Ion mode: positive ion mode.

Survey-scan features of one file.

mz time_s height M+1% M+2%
83.014 18 5.0e3 - -
109.075 19 2.5e4 - -
126.100 19 1.8e4 - -
95.058 19 1.0e4 - -
234.144 19 7.6e3 - -
261.157 19 5.0e3 - -
84.080 19 2.8e4 - -
262.143 19 8.2e3 - -
317.053 19 6.9e3 - -
169.093 19 1.5e4 - -
236.904 19 1.4e4 - -
540.971 19 1.3e4 - -
225.023 20 3.1e4 - -
510.953 20 3.1e4 - -
562.967 20 2.5e4 - -
291.014 20 2.2e4 - -
459.102 20 2.2e4 - -
188.175 20 2.1e4 - -
494.979 20 2.0e4 - -
360.999 20 1.4e4 - -
456.845 20 1.3e4 - -
436.947 20 1.3e4 - -
327.052 20 1.1e4 - -
200.040 20 1.0e4 - -
472.821 20 1.0e4 - -
440.872 20 9.7e3 - -
646.927 20 9.3e3 - -
226.952 20 6.5e3 - -
178.058 20 6.2e3 - -
524.837 20 5.9e3 - -
205.154 20 4.3e3 - -
342.862 20 2.8e4 - -
546.827 20 2.6e4 - -
496.812 20 2.5e4 - -
630.789 20 2.4e4 - -
219.083 20 2.3e4 - -
646.764 20 2.3e4 - -
387.008 20 2.2e4 - -
124.922 20 2.0e4 - -
526.925 20 2.0e4 - -
512.785 20 1.9e4 - -
292.846 20 1.8e4 - -
480.838 20 1.7e4 - -
189.159 20 1.7e4 - -
428.822 20 1.7e4 - -
614.816 20 1.5e4 - -
412.850 20 1.5e4 - -
326.889 20 1.2e4 - -
367.964 20 1.2e4 - -
371.032 20 1.0e4 - -
766.765 20 1.0e4 - -
530.854 20 9.4e3 - -
171.148 20 8.3e3 - -
106.950 20 8.2e3 - -
662.901 20 8.0e3 - -
396.875 20 5.0e3 - -
487.110 20 4.6e3 - -
197.101 20 9.3e3 - -
213.074 21 2.9e4 - -
196.877 21 2.0e4 - -
203.931 21 1.2e4 - -
180.903 21 6.7e3 - -
224.026 21 2.4e4 - -
364.905 21 2.4e4 - -
185.959 21 1.4e4 - -
276.001 21 6.4e3 - -
414.001 21 5.0e3 - -
369.029 21 2.5e4 - -
432.226 21 2.5e4 - -
162.955 21 2.3e4 - -
467.975 21 2.2e4 - -
305.002 21 2.1e4 - -
290.145 21 1.6e4 - -
278.987 21 1.6e4 - -
348.934 21 1.5e4 - -
353.053 21 1.4e4 - -
146.981 21 1.4e4 - -
250.093 21 1.2e4 - -
169.985 21 1.2e4 - -
238.046 21 8.1e3 - -
451.996 21 7.9e3 - -
499.923 21 7.3e3 - -
488.068 21 7.0e3 - -
157.107 21 6.6e3 - -
331.071 21 5.4e3 - -
322.974 21 5.2e3 - -
246.090 22 3.2e4 - -
137.071 22 2.8e4 - -
124.999 22 2.5e4 - -
483.950 22 2.4e4 - -
445.993 22 2.3e4 - -
466.088 22 2.2e4 - -
430.017 22 1.8e4 - -
304.162 22 1.8e4 - -
441.179 22 1.5e4 - -
504.044 22 8.4e3 - -
405.202 22 6.6e3 - -
333.179 22 6.4e3 - -
607.069 22 6.3e3 - -
391.193 22 6.3e3 - -
86.096 22 5.6e3 - -
347.039 22 4.5e3 - -
431.239 22 4.3e3 - -
712.030 22 4.3e3 - -
84.043 22 2.8e4 - -
581.008 22 1.7e4 - -
565.029 22 1.5e4 - -
276.157 22 1.2e4 - -
300.993 22 1.2e4 - -
102.054 22 1.1e4 - -
126.020 22 1.0e4 - -
402.002 22 1.0e4 - -
596.980 22 9.0e3 - -
423.996 22 8.8e3 - -
386.029 22 8.6e3 - -
549.052 22 8.5e3 - -
329.003 22 7.3e3 - -
618.963 22 6.6e3 - -
602.990 22 6.2e3 - -
311.024 22 5.1e3 - -
371.996 22 4.9e3 - -
368.039 22 4.9e3 - -
356.017 22 4.7e3 - -
630.952 22 4.7e3 - -
335.075 22 4.6e3 - -
103.038 22 4.6e3 - -
360.064 22 4.4e3 - -
365.107 22 3.1e4 - -
364.049 22 2.4e4 - -
334.038 22 1.2e4 - -
219.047 22 1.2e4 - -
559.020 22 9.9e3 - -
243.028 22 8.8e3 - -
269.039 22 6.0e3 - -
207.005 22 5.6e3 - -
217.080 22 5.4e3 - -
340.021 22 5.3e3 - -
306.063 22 5.2e3 - -
322.037 22 5.2e3 - -
114.065 22 1.8e4 - -
262.100 22 1.3e4 - -
129.064 22 8.6e3 - -
235.093 22 8.1e3 - -
746.216 22 5.8e3 - -
730.245 22 5.8e3 29 -
427.308 23 2.6e4 - -
264.118 23 2.0e4 - -
543.137 23 1.7e4 17 -
204.151 23 1.6e4 - -
292.108 23 1.4e4 - -
487.033 23 1.2e4 - -
332.096 23 9.4e3 - -
584.163 23 8.5e3 - -
568.191 23 8.2e3 - -
138.055 23 7.8e3 - -
725.078 23 6.2e3 - -
503.009 23 6.1e3 - -
563.023 23 4.5e3 - -
747.062 23 4.4e3 - -
434.920 23 4.3e3 - -
422.109 23 2.6e4 11 -
228.978 23 1.5e4 - -
406.135 23 1.5e4 17 -
308.091 23 1.4e4 - -
473.123 23 9.2e3 - -
352.063 23 8.2e3 - -
705.191 23 8.1e3 23 -
245.077 23 5.8e3 - -
177.006 23 4.8e3 - -
668.038 23 4.7e3 - -
475.264 23 4.6e3 - -
259.094 23 1.9e4 - -
276.120 23 1.7e4 - -
263.088 23 1.5e4 - -
369.251 23 1.5e4 20 -
272.173 23 1.2e4 - -
361.190 23 1.2e4 - -
488.262 23 9.0e3 - -
345.217 23 7.7e3 - -
244.165 23 7.6e3 - -
317.194 23 6.8e3 - -
329.194 23 6.8e3 - -
330.059 23 6.8e3 - -
303.204 23 5.8e3 - -
385.131 23 5.7e3 - -
315.203 23 5.4e3 - -
534.258 23 4.3e3 - -
152.056 24 2.4e4 - -
176.037 24 2.3e4 - -
362.015 24 2.2e4 - -
324.058 24 2.2e4 - -
346.040 24 2.1e4 - -
347.028 24 1.9e4 - -
360.224 24 1.8e4 - -
333.141 24 1.4e4 - -
386.035 24 1.4e4 - -
363.000 24 1.3e4 - -
327.066 24 1.3e4 - -
517.268 24 1.2e4 39 -
416.227 24 1.2e4 - -
402.020 24 1.2e4 - -
88.020 24 1.1e4 - -
306.128 24 1.1e4 - -
542.371 24 1.1e4 - -
541.301 24 1.0e4 - -
363.189 24 9.9e3 - -
371.108 24 9.9e3 - -
201.085 24 9.8e3 - -
127.035 24 9.3e3 - -
386.239 24 9.2e3 - -
314.081 24 8.2e3 - -
484.119 24 7.9e3 - -
305.147 24 7.4e3 - -
334.125 24 7.4e3 - -
325.045 24 7.3e3 - -
331.208 24 7.2e3 - -
388.228 24 6.6e3 - -
391.149 24 6.5e3 - -
484.281 24 6.5e3 - -
387.219 24 5.9e3 41 -
374.220 24 5.7e3 - -
194.047 24 5.5e3 - -
397.220 24 5.5e3 - -
373.220 24 4.9e3 - -
417.248 24 4.8e3 - -
319.139 24 4.8e3 - -
341.103 24 4.6e3 - -
320.111 24 4.3e3 - -
384.983 24 4.3e3 - -
172.132 24 1.6e4 - -
192.160 24 1.1e4 - -
396.963 24 9.4e3 - -
311.964 24 6.5e3 - -
166.085 24 6.1e3 - -
100.020 24 5.3e3 - -
191.047 24 4.9e3 - -
483.299 24 4.6e3 - -
360.105 24 4.3e3 - -
146.026 24 2.2e4 - -
405.210 24 1.7e4 - -
145.048 24 1.6e4 - -
192.032 24 1.5e4 - -
173.090 24 5.5e3 - -
404.209 24 5.3e3 - -
286.155 24 4.7e3 - -
204.380 25 1.6e4 - -
268.050 25 9.5e3 - -
275.936 25 4.3e3 - -
136.930 25 2.5e4 - -
161.979 25 8.1e3 16 -
316.995 25 5.5e3 - -
296.066 26 1.6e4 - -
193.929 26 8.6e3 - -
147.112 26 5.1e3 - -
292.199 26 9.8e3 - -
137.070 26 4.5e3 - -
218.151 26 5.7e3 - -
204.996 27 8.1e3 - -
279.092 27 6.1e3 - -
195.968 27 1.8e4 - -
668.027 27 4.4e3 - -
236.070 27 1.4e4 - -
218.983 27 1.2e4 - -
169.035 27 4.2e3 - -
270.952 28 6.9e3 - -
630.070 28 6.1e3 24 -
646.039 28 1.6e4 18 7
172.975 28 6.1e3 - -
232.013 29 5.0e3 - -
123.039 29 4.4e3 - -
156.041 30 1.6e4 - -
128.949 30 1.6e4 - -
112.005 30 4.5e3 - -
347.027 30 1.7e4 - -
362.995 30 1.5e4 - -
381.001 30 9.4e3 10 -
404.019 30 7.5e3 - -
325.045 30 7.4e3 15 -
159.968 30 6.5e3 - -
460.967 30 5.3e3 - -
140.067 31 5.5e3 - -
110.008 31 1.9e4 16 -
192.032 31 1.4e4 - -
188.127 31 5.6e3 - -
141.000 31 2.0e4 - -
151.034 31 9.2e3 - -
160.133 32 2.6e4 8 -
154.989 32 4.9e3 - -
202.039 32 1.2e4 - -
280.092 32 6.8e3 - -
653.099 32 5.3e3 - -
189.125 32 9.1e3 - -
196.987 32 7.4e3 - -
191.048 32 6.8e3 - -
351.024 32 5.4e3 30 -
186.112 33 2.5e4 - -
172.134 33 1.1e4 - -
361.183 33 1.0e4 - -
370.049 33 9.5e3 - -
371.113 33 8.6e3 - -
334.125 33 8.2e3 - -
416.225 33 8.1e3 - -
347.157 33 5.9e3 - -
420.018 33 5.5e3 - -
303.204 33 5.3e3 - -
351.018 33 4.6e3 - -
368.991 33 4.6e3 - -
269.160 33 4.4e3 - -
304.162 33 4.3e3 - -
324.059 33 2.6e4 - -
346.040 33 1.2e4 - -
402.014 33 1.1e4 - -
362.011 33 8.2e3 - -
287.980 33 7.9e3 - -
192.160 33 7.8e3 - -
128.986 33 2.3e4 - -
119.020 33 1.9e4 - -
203.042 33 1.6e4 - -
262.130 33 1.2e4 13 -
154.035 33 8.7e3 - -
267.983 33 4.6e3 - -
185.030 33 4.4e3 - -
166.086 33 4.2e3 - -
110.976 34 3.2e4 - -
170.013 34 3.1e4 - -
226.961 34 2.3e4 - -
309.050 34 1.9e4 11 -
241.003 34 1.0e4 - -
173.012 34 9.8e3 - -
316.988 34 7.8e3 - -
198.038 34 7.3e3 - -
155.030 34 7.0e3 - -
297.015 34 6.9e3 - -
260.043 34 6.3e3 - -
244.968 34 5.1e3 - -
146.997 34 5.0e3 - -
188.024 34 2.4e4 - -
145.050 34 1.1e4 - -
204.382 34 1.1e4 - -
290.136 34 6.3e3 - -
252.991 34 5.6e3 - -
304.033 34 5.3e3 - -
139.019 34 4.8e3 - -
191.981 34 4.4e3 - -
183.008 34 4.3e3 - -
346.998 34 1.7e4 - -
302.970 34 7.6e3 - -
393.003 34 5.8e3 - -
377.022 34 4.6e3 - -
241.156 34 4.3e3 - -
96.045 35 8.5e3 - -
87.027 35 4.2e3 - -
324.044 35 1.4e4 - -
313.050 35 5.0e3 - -
283.034 35 4.4e3 - -
300.013 35 4.3e3 - -
193.004 36 2.5e4 - -
272.967 36 1.8e4 - -
401.061 36 5.7e3 - -
137.900 36 2.8e4 - -
205.021 36 2.1e4 - -
357.037 36 2.1e4 14 -
272.970 36 1.9e4 - -
374.027 36 1.7e4 - -
409.000 36 1.6e4 - -
311.031 36 1.5e4 - -
295.064 36 1.3e4 - -
156.020 36 1.1e4 - -
160.030 36 9.9e3 - -
236.970 36 8.8e3 - -
120.020 36 8.6e3 - -
108.514 36 7.8e3 - -
216.020 36 5.0e3 - -
288.029 36 5.0e3 - -
94.040 36 4.8e3 - -
237.989 36 1.7e4 - -
117.520 36 1.0e4 - -
239.009 36 5.8e3 - -
206.023 36 5.4e3 - -
499.027 37 1.4e4 - -
332.075 37 4.4e3 - -
453.020 38 6.2e3 21 -
347.023 38 1.7e4 - -
404.018 38 1.6e4 15 -
213.017 38 8.8e3 - -
258.946 38 6.3e3 - -
362.994 38 6.1e3 - -
460.964 38 4.4e3 - -
422.027 38 9.3e3 - -
229.155 39 1.4e4 11 -
390.985 39 5.2e3 - -
405.209 40 1.5e4 20 -
150.077 40 6.5e3 - -
282.119 40 1.7e4 13 -
250.093 41 1.1e4 - -
232.016 41 6.4e3 - -
125.517 41 5.3e3 - -
281.020 41 4.9e3 - -
154.043 41 2.2e4 - -
130.050 41 1.6e4 - -
